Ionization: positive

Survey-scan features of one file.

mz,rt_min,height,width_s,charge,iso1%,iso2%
278.894,10.81,3.4e3,2,-,-,-
177.949,10.81,1.3e4,7,-,-,-
272.929,10.81,4.5e3,2,-,-,-
261.898,10.82,5.6e3,14,-,-,-
295.879,10.82,3.5e3,3,-,-,-
210.938,10.83,3.5e3,12,-,-,-
199.976,10.84,5.0e3,15,-,-,-
210.935,10.85,3.6e3,3,-,-,-
276.895,10.85,1.1e4,23,-,-,-
318.898,10.85,9.6e3,22,-,-,-
295.883,10.86,3.8e3,10,-,-,-
90.008,10.86,3.4e3,3,-,-,-
261.895,10.87,5.3e3,2,-,-,-
155.990,10.89,5.6e3,10,-,-,-
277.870,10.89,4.9e3,8,-,-,-
259.895,10.89,9.2e3,8,-,-,-
166.470,10.89,4.5e3,24,-,-,-
152.996,10.89,4.0e3,30,-,-,-
272.929,10.90,3.8e3,3,-,-,-
175.535,10.90,3.6e3,26,-,-,-
210.938,10.91,3.3e3,3,2,26,-
234.946,10.91,7.5e3,13,-,-,-
157.464,10.91,3.5e3,24,-,-,-
323.878,10.92,5.2e3,13,-,-,-
279.913,10.92,3.9e3,7,-,-,-
202.997,10.93,3.7e3,16,-,-,-
259.892,10.93,9.5e3,15,-,-,-
145.956,10.94,5.6e3,31,-,-,-
114.966,10.95,1.3e4,41,-,-,-
347.816,10.95,4.4e3,7,-,-,-
246.861,10.95,4.2e3,15,-,-,-
111.972,10.95,1.4e4,4,-,-,-
236.942,10.95,8.2e3,2,-,-,-
334.871,10.97,6.6e3,22,-,-,-
72.937,10.97,4.4e3,49,-,-,-
336.907,10.98,4.5e3,24,-,-,-
111.968,10.99,1.3e4,20,-,-,-
277.867,10.99,4.7e3,4,-,-,-
193.927,10.99,3.9e3,15,-,-,-
210.934,10.99,3.3e3,5,-,-,-
198.939,11.00,1.6e4,2,-,-,-
77.038,11.00,1.4e4,1,-,-,-
88.021,11.00,1.3e4,2,-,-,-
100.109,11.00,8.2e3,2,-,-,-
368.842,11.00,6.9e3,2,-,-,-
280.093,11.00,6.0e3,2,-,-,-
256.942,11.00,4.0e3,2,-,-,-
200.995,11.01,1.2e4,32,-,-,-
347.818,11.01,4.5e3,19,-,-,-
129.952,11.01,6.9e3,21,-,-,-
248.900,11.01,6.2e3,7,-,-,-
325.915,11.01,3.6e3,43,-,-,-
199.973,11.02,3.4e3,8,-,-,-
142.965,11.03,1.3e4,4,-,-,-
260.925,11.04,5.4e3,3,-,-,-
297.868,11.04,3.1e3,3,-,-,-
295.880,11.05,4.1e3,24,-,-,-
279.913,11.06,3.6e3,3,-,-,-
216.086,11.06,3.0e3,3,-,-,-
272.933,11.08,3.4e3,2,-,-,-
97.968,11.09,1.9e4,6,-,-,-
279.907,11.09,3.9e3,1,-,-,-
276.899,11.09,8.5e3,3,-,-,-
321.896,11.09,3.3e3,60,-,-,-
279.092,11.10,6.4e3,11,-,-,-
219.899,11.11,6.1e3,35,-,-,-
248.900,11.11,5.3e3,6,-,-,-
261.898,11.11,4.8e3,3,-,-,-
260.922,11.11,4.9e3,3,-,-,-
220.166,11.11,3.1e3,10,-,-,-
305.900,11.12,5.6e3,26,-,-,-
155.976,11.13,4.9e3,10,-,-,-
273.951,11.14,1.2e4,25,-,-,-
142.965,11.14,1.4e4,3,-,-,-
231.907,11.14,3.0e3,3,-,-,-
260.925,11.15,4.8e3,9,-,-,-
193.926,11.15,3.5e3,8,-,-,-
259.895,11.15,6.9e3,2,-,-,-
176.556,11.15,3.5e3,12,-,-,-
272.929,11.16,3.3e3,2,-,-,-
97.992,11.18,1.8e4,2,-,-,-
279.096,11.19,5.9e3,2,1,24,-
261.898,11.19,4.8e3,6,-,-,-
232.930,11.19,4.2e3,3,-,-,-
97.968,11.19,1.7e4,2,-,-,-
257.979,11.20,3.0e3,3,-,-,-
259.895,11.21,5.3e3,2,-,-,-
220.169,11.22,3.8e3,3,-,-,-
290.941,11.24,3.4e3,3,-,-,-
231.907,11.25,3.6e3,4,-,-,-
355.040,11.25,4.7e3,16,-,-,-
323.882,11.26,3.3e3,3,-,-,-
259.892,11.27,4.4e3,2,-,-,-
248.900,11.27,4.6e3,3,-,-,-
176.972,11.29,4.5e3,31,-,-,-
216.086,11.30,3.1e3,16,-,-,-
272.933,11.30,3.1e3,2,-,-,-
279.092,11.31,5.5e3,5,-,-,-
247.894,11.33,4.2e3,3,-,-,-
234.946,11.33,3.3e3,19,-,-,-
